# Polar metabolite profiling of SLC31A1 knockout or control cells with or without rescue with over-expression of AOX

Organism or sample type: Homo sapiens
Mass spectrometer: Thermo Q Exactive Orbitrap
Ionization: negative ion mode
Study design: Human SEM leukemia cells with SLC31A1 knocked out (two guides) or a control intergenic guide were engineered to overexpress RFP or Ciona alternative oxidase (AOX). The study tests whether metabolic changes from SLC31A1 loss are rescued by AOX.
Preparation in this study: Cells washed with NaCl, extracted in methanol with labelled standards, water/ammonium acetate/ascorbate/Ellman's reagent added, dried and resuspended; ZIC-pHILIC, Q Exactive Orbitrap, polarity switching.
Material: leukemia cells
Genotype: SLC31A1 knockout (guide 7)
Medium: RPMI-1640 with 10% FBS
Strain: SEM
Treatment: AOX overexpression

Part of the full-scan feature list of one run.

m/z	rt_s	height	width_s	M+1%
355.034	511	1.9e5	6	-
93.035	511	1.6e5	16	-
513.089	511	1.1e5	16	-
342.082	511	1.1e5	6	-
140.035	511	1.1e5	9	-
319.078	511	9.3e4	6	-
293.088	511	9.1e4	4	-
370.089	511	8.8e4	10	-
292.087	511	8.4e4	7	-
403.090	511	7.5e4	6	-
441.106	511	7.2e4	9	-
379.051	512	1.5e5	12	-
71.014	512	1.3e6	6	-
163.074	512	7.2e5	15	-
154.062	512	5.3e5	12	-
145.063	512	2.4e5	6	-
142.015	512	1.6e5	13	-
126.020	512	1.6e5	10	-
399.024	512	9.1e4	9	-
112.004	512	8.8e4	9	-
332.037	512	7.5e4	3	-
291.072	514	8.0e5	25	-
333.046	514	3.3e5	19	-
166.054	514	1.7e5	7	-
198.986	514	1.3e5	6	-
322.981	514	1.1e5	15	-
233.155	514	1.1e5	4	-
222.992	514	9.8e4	3	-
503.104	514	7.1e4	6	-
438.094	515	9.4e4	13	-
461.075	515	6.5e5	15	19
439.149	515	6.3e5	9	16
357.068	515	4.2e5	15	12
439.091	515	3.3e5	12	23
266.060	515	3.3e5	16	30
144.966	515	3.1e5	7	-
419.064	515	2.7e5	14	29
164.982	515	2.4e5	7	-
383.986	515	2.2e5	5	-
319.031	515	1.9e5	5	-
408.060	515	1.8e5	16	-
369.004	515	1.8e5	15	33
135.056	515	1.6e5	9	-
422.144	515	1.2e5	7	-
354.996	515	1.2e5	13	-
228.010	515	1.1e5	10	-
380.091	515	1.1e5	27	-
384.068	515	9.7e4	6	-
405.029	515	9.1e4	4	-
448.123	515	8.7e4	9	-
146.024	515	8.5e4	7	-
238.978	515	8.0e4	4	-
392.035	515	7.7e4	7	-
247.035	515	7.7e4	4	-
383.047	516	4.2e5	11	18
401.057	516	1.6e5	9	-
111.009	517	1.4e6	28	-
71.014	517	1.3e6	4	-
165.020	517	4.0e5	19	-
343.043	517	3.1e5	13	-
219.176	517	2.7e5	6	-
460.078	517	1.9e5	13	-
381.085	517	1.8e5	19	-
104.007	517	1.5e5	7	-
292.073	517	1.3e5	10	-
100.012	517	1.3e5	13	-
277.145	517	1.1e5	4	-
134.989	517	1.0e5	6	-
88.040	518	1.0e6	13	-
171.007	518	5.5e5	10	-
242.080	518	2.7e5	9	-
137.025	518	2.1e5	22	-
229.036	518	2.0e5	18	-
155.035	518	1.6e5	6	-
164.990	518	1.3e5	7	-
183.030	518	1.2e5	7	-
289.057	518	1.1e5	22	-
311.099	518	9.8e4	7	-
161.046	518	9.5e4	6	-
345.028	518	8.1e4	12	-
417.048	518	7.8e4	7	-
292.088	518	7.4e4	4	-
357.047	518	7.3e4	3	-
664.120	519	7.6e5	12	31
364.058	519	6.9e5	9	-
318.097	519	3.5e5	9	-
381.049	519	1.7e5	6	-
331.556	519	1.2e5	9	-
437.080	519	7.9e4	24	-
319.048	520	8.9e5	6	-
353.993	520	7.3e5	12	-
363.038	520	6.1e5	6	-
363.057	520	5.4e5	11	-
383.065	520	4.3e5	17	-
405.068	520	3.9e5	7	-
223.046	520	3.4e5	12	-
421.061	520	2.7e5	16	-
193.024	520	2.4e5	19	-
122.991	520	2.1e5	19	-
256.096	520	2.1e5	9	-
